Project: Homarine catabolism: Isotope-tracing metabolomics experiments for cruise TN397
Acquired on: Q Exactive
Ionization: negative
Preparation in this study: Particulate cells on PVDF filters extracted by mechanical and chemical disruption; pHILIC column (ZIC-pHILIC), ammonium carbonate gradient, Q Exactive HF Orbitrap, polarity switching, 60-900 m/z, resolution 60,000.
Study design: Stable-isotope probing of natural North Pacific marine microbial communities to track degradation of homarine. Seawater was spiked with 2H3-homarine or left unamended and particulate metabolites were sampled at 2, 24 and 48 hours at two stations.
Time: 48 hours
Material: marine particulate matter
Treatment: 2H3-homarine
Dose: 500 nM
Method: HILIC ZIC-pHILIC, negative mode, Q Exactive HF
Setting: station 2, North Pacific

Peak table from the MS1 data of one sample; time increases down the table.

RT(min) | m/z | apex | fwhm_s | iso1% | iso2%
18.32 | 61.0166 | 6.1e5 | 8 | - | -
18.37 | 190.9743 | 1.1e5 | 73 | - | -
18.37 | 150.9586 | 5.3e4 | 29 | - | -
18.38 | 164.9387 | 5.9e4 | 59 | - | -
18.40 | 61.0020 | 2.9e5 | 7 | - | -
18.42 | 82.0286 | 5.4e5 | 8 | 6 | -
18.42 | 120.0556 | 5.0e5 | 3 | - | -
18.42 | 153.0296 | 5.9e4 | 14 | - | -
18.43 | 114.0185 | 1.3e5 | 8 | - | -
18.43 | 142.0401 | 1.1e5 | 5 | - | -
18.43 | 107.0369 | 7.4e4 | 6 | - | -
18.45 | 118.0400 | 4.1e5 | 6 | - | -
18.45 | 124.0506 | 3.5e5 | 10 | - | -
18.45 | 137.0347 | 1.7e5 | 13 | - | -
18.45 | 61.0270 | 1.0e5 | 18 | - | -
18.46 | 76.9902 | 2.1e5 | 28 | - | -
18.46 | 225.0891 | 7.0e4 | 34 | - | -
18.46 | 93.0276 | 5.2e4 | 14 | - | -
18.49 | 85.0396 | 5.9e4 | 21 | - | -
18.51 | 134.9809 | 1.2e5 | 113 | - | -
18.54 | 120.0556 | 5.8e5 | 17 | - | -
18.54 | 61.0174 | 3.8e5 | 20 | - | -
18.54 | 89.0132 | 1.8e5 | 5 | - | -
18.54 | 169.0512 | 6.0e4 | 19 | - | -
18.54 | 243.0997 | 5.4e4 | 22 | - | -
18.54 | 61.0430 | 5.3e4 | 9 | - | -
18.54 | 213.0887 | 5.1e4 | 10 | - | -
18.57 | 61.0359 | 1.0e5 | 29 | - | -
18.59 | 133.9842 | 1.1e5 | 99 | - | -
18.59 | 134.8937 | 5.6e4 | 26 | - | -
18.60 | 91.0389 | 6.9e4 | 38 | - | -
18.60 | 208.9495 | 5.2e4 | 11 | - | -
18.62 | 117.0195 | 1.1e5 | 9 | - | -
18.68 | 61.1154 | 2.3e5 | 28 | - | -
18.70 | 80.0242 | 7.3e4 | 61 | - | -
18.71 | 107.0368 | 1.0e5 | 21 | - | -
18.71 | 61.0363 | 9.8e4 | 13 | - | -
18.71 | 219.0883 | 5.1e4 | 15 | - | -
18.73 | 61.0267 | 9.0e4 | 17 | - | -
18.73 | 146.9201 | 5.8e4 | 11 | - | -
18.74 | 94.0287 | 1.9e5 | 33 | - | -
18.74 | 176.0823 | 7.0e4 | 28 | - | -
18.74 | 213.0891 | 6.5e4 | 9 | - | -
18.74 | 228.0697 | 6.3e4 | 36 | - | -
18.74 | 96.0444 | 6.2e4 | 22 | - | -
18.74 | 61.0430 | 5.4e4 | 12 | - | -
18.74 | 203.0569 | 5.0e4 | 26 | - | -
18.76 | 138.9312 | 1.2e5 | 13 | - | -
18.76 | 125.0710 | 5.5e4 | 13 | - | -
18.77 | 78.9579 | 1.4e5 | 11 | - | -
18.79 | 158.9246 | 4.8e5 | 12 | - | -
18.79 | 260.8611 | 7.0e4 | 8 | - | -
18.81 | 121.0397 | 3.6e5 | 33 | - | -
18.81 | 214.0801 | 7.5e4 | 36 | - | -
18.81 | 109.0032 | 5.6e4 | 21 | - | -
18.84 | 260.8737 | 6.9e4 | 14 | - | -
18.84 | 66.0166 | 6.0e4 | 13 | - | -
18.85 | 121.0590 | 6.0e4 | 25 | - | -
18.85 | 211.0735 | 5.5e4 | 12 | - | -
18.87 | 61.9959 | 5.7e5 | 300 | - | -
18.87 | 68.0242 | 6.1e4 | 15 | - | -
18.90 | 61.0360 | 1.1e5 | 18 | - | -
18.90 | 153.0297 | 5.2e4 | 23 | - | -
18.91 | 92.0324 | 1.3e5 | 35 | - | -
18.91 | 88.9869 | 6.4e4 | 68 | - | -
18.93 | 117.0197 | 1.4e5 | 5 | - | -
18.93 | 94.0035 | 1.3e5 | 24 | - | -
18.93 | 115.0502 | 7.0e4 | 28 | - | -
18.93 | 93.0195 | 5.6e4 | 35 | - | -
18.93 | 137.0711 | 5.5e4 | 16 | - | -
18.93 | 168.0771 | 5.4e4 | 19 | - | -
18.95 | 127.0502 | 1.3e5 | 87 | - | -
18.95 | 115.0138 | 9.2e4 | 20 | - | -
18.95 | 169.0512 | 6.4e4 | 13 | - | -
18.96 | 96.0079 | 1.8e5 | 22 | - | -
18.96 | 84.0443 | 7.2e4 | 93 | - | -
18.96 | 177.0411 | 6.5e4 | 43 | - | -
18.98 | 61.0269 | 9.2e4 | 12 | - | -
19.01 | 135.0190 | 6.5e4 | 39 | - | -
19.02 | 150.9586 | 5.4e4 | 8 | - | -
19.02 | 134.8937 | 5.0e4 | 23 | - | -
19.04 | 145.0973 | 1.2e5 | 18 | - | -
19.05 | 110.0349 | 5.3e5 | 25 | - | -
19.05 | 111.0553 | 4.0e5 | 48 | - | -
19.07 | 76.9902 | 2.1e5 | 21 | - | -
19.07 | 61.0267 | 7.7e4 | 12 | - | -
19.07 | 61.0083 | 5.3e4 | 7 | - | -
19.10 | 61.0006 | 5.7e5 | 68 | - | -
19.10 | 93.0002 | 5.7e4 | 33 | - | -
19.12 | 95.0239 | 5.7e5 | 46 | - | -
19.12 | 112.9982 | 1.7e5 | 36 | - | -
19.12 | 228.0697 | 6.9e4 | 23 | - | -
19.12 | 92.0130 | 6.2e4 | 15 | - | -
19.12 | 137.0710 | 5.2e4 | 10 | - | -
19.12 | 113.0233 | 5.2e4 | 7 | - | -
19.13 | 61.0043 | 6.7e4 | 23 | - | -
19.13 | 108.0322 | 5.9e4 | 6 | - | -
19.18 | 108.0192 | 5.0e5 | 51 | - | -
19.18 | 121.0397 | 3.9e5 | 35 | - | -
19.18 | 120.0192 | 2.2e5 | 55 | - | -
19.18 | 137.0459 | 1.5e5 | 37 | - | -
19.18 | 135.0302 | 1.3e5 | 53 | - | -
19.18 | 188.0573 | 1.2e5 | 11 | - | -
19.18 | 94.0399 | 1.1e5 | 9 | - | -
19.18 | 61.0271 | 9.9e4 | 11 | - | -
19.18 | 214.0808 | 9.9e4 | 29 | - | -
19.18 | 132.0193 | 8.8e4 | 67 | - | -
19.18 | 85.0395 | 8.4e4 | 25 | - | -
19.18 | 241.0844 | 7.1e4 | 9 | - | -
19.18 | 243.0999 | 6.9e4 | 22 | - | -
19.18 | 66.0165 | 6.8e4 | 26 | - | -
19.18 | 162.0302 | 6.3e4 | 38 | - | -
19.18 | 112.0505 | 6.1e4 | 31 | - | -
19.18 | 135.0383 | 5.7e4 | 20 | - | -
19.18 | 207.0883 | 5.4e4 | 77 | - | -
19.18 | 164.0569 | 5.4e4 | 12 | - | -
19.21 | 115.0057 | 6.8e4 | 36 | - | -
19.26 | 203.0570 | 6.0e4 | 22 | - | -
19.26 | 124.0886 | 5.4e4 | 17 | - | -
19.27 | 61.0012 | 3.8e5 | 12 | - | -
19.27 | 117.0910 | 5.1e4 | 18 | - | -
19.29 | 110.0353 | 3.2e5 | 8 | - | -
19.31 | 61.0173 | 5.4e5 | 7 | - | -
19.37 | 98.0348 | 1.6e5 | 27 | - | -
19.37 | 168.0407 | 5.9e4 | 48 | - | -
19.37 | 123.0383 | 5.6e4 | 31 | - | -
19.37 | 146.0462 | 5.5e4 | 7 | - | -
19.39 | 97.0396 | 4.4e5 | 75 | - | -
19.39 | 219.0883 | 6.6e4 | 16 | - | -
19.39 | 112.0505 | 6.0e4 | 18 | - | -
19.39 | 157.0113 | 5.9e4 | 87 | - | -
19.42 | 76.9902 | 2.0e5 | 36 | - | -
19.43 | 164.0570 | 7.3e4 | 14 | - | -
19.45 | 115.0026 | 5.6e4 | 25 | - | -
19.47 | 164.9386 | 5.3e4 | 13 | - | -
19.48 | 153.0661 | 5.2e4 | 8 | - | -
19.48 | 180.9575 | 5.1e4 | 28 | - | -
19.48 | 124.0393 | 5.0e4 | 17 | - | -
19.50 | 135.0383 | 7.8e4 | 11 | - | -
19.50 | 155.0354 | 6.8e4 | 21 | - | -
19.51 | 199.0734 | 6.1e4 | 20 | - | -
19.53 | 185.0461 | 5.9e4 | 24 | - | -
19.53 | 177.0411 | 5.1e4 | 36 | - | -
19.53 | 112.0029 | 5.1e4 | 32 | - | -
19.53 | 88.0393 | 5.0e4 | 24 | - | -
19.54 | 230.1046 | 5.2e4 | 17 | - | -
19.56 | 82.0399 | 6.0e5 | 4 | - | -
19.56 | 61.0367 | 7.2e4 | 21 | - | -
19.56 | 121.0590 | 5.7e4 | 38 | - | -
19.56 | 94.9631 | 5.1e4 | 34 | - | -
19.58 | 176.0822 | 5.2e4 | 14 | - | -
19.59 | 135.9441 | 3.2e5 | 129 | - | -
19.61 | 137.9396 | 1.3e5 | 76 | - | -
19.61 | 156.9423 | 1.0e5 | 62 | - | -
19.61 | 61.0035 | 9.2e4 | 16 | - | -
19.61 | 61.0092 | 6.2e4 | 20 | - | -
19.62 | 61.0430 | 5.7e4 | 16 | - | -
19.62 | 124.0860 | 5.3e4 | 16 | - | -
19.62 | 188.9539 | 5.0e4 | 55 | - | -
19.64 | 107.0368 | 8.6e4 | 18 | - | -
19.64 | 109.9409 | 6.4e4 | 35 | - | -
19.65 | 82.0399 | 5.5e5 | 8 | - | -
19.65 | 191.9750 | 6.0e4 | 12 | - | -
19.67 | 218.0680 | 5.2e4 | 7 | - | -
19.68 | 222.9295 | 5.1e4 | 30 | - | -
19.72 | 61.0025 | 1.6e5 | 7 | - | -
19.72 | 66.0166 | 6.6e4 | 11 | - | -
19.72 | 88.9869 | 5.1e4 | 13 | - | -
19.78 | 272.9242 | 5.1e4 | 27 | - | -
19.84 | 155.0453 | 6.2e4 | 53 | - | -
19.84 | 127.0139 | 6.2e4 | 10 | - | -
19.86 | 121.0397 | 5.5e5 | 11 | - | -
19.86 | 116.0243 | 3.4e5 | 14 | - | -
19.86 | 119.0240 | 3.3e5 | 11 | - | -
19.86 | 177.0775 | 3.1e5 | 12 | - | -
19.86 | 189.0776 | 3.1e5 | 11 | - | -
19.86 | 161.0461 | 3.1e5 | 11 | - | -
19.86 | 160.0508 | 3.0e5 | 11 | - | -
19.86 | 67.0289 | 2.9e5 | 86 | - | -
19.86 | 76.0028 | 2.9e5 | 14 | - | -
19.86 | 152.0457 | 2.8e5 | 11 | - | -
19.86 | 146.0351 | 2.7e5 | 13 | - | -
19.86 | 187.0620 | 2.7e5 | 14 | - | -
19.86 | 96.0080 | 2.5e5 | 12 | - | -
19.86 | 172.0621 | 2.5e5 | 14 | - | -
19.86 | 140.0455 | 2.4e5 | 13 | - | -
19.86 | 135.0554 | 2.4e5 | 14 | - | -
19.86 | 108.0556 | 2.3e5 | 17 | - | -
19.86 | 135.0301 | 2.1e5 | 11 | - | -
19.86 | 112.0393 | 1.6e5 | 15 | - | -
19.86 | 160.0620 | 1.6e5 | 14 | - | -
19.86 | 108.0385 | 1.5e5 | 13 | - | -
19.86 | 184.0623 | 1.4e5 | 11 | - | -
19.86 | 201.0778 | 1.4e5 | 13 | - | -
19.86 | 147.0303 | 1.4e5 | 14 | - | -
19.86 | 205.0727 | 1.3e5 | 10 | - | -
19.86 | 115.0138 | 1.2e5 | 11 | - | -
19.86 | 203.0933 | 1.1e5 | 12 | - | -
19.86 | 228.0888 | 1.0e5 | 11 | - | -
19.86 | 118.0036 | 1.0e5 | 15 | - | -
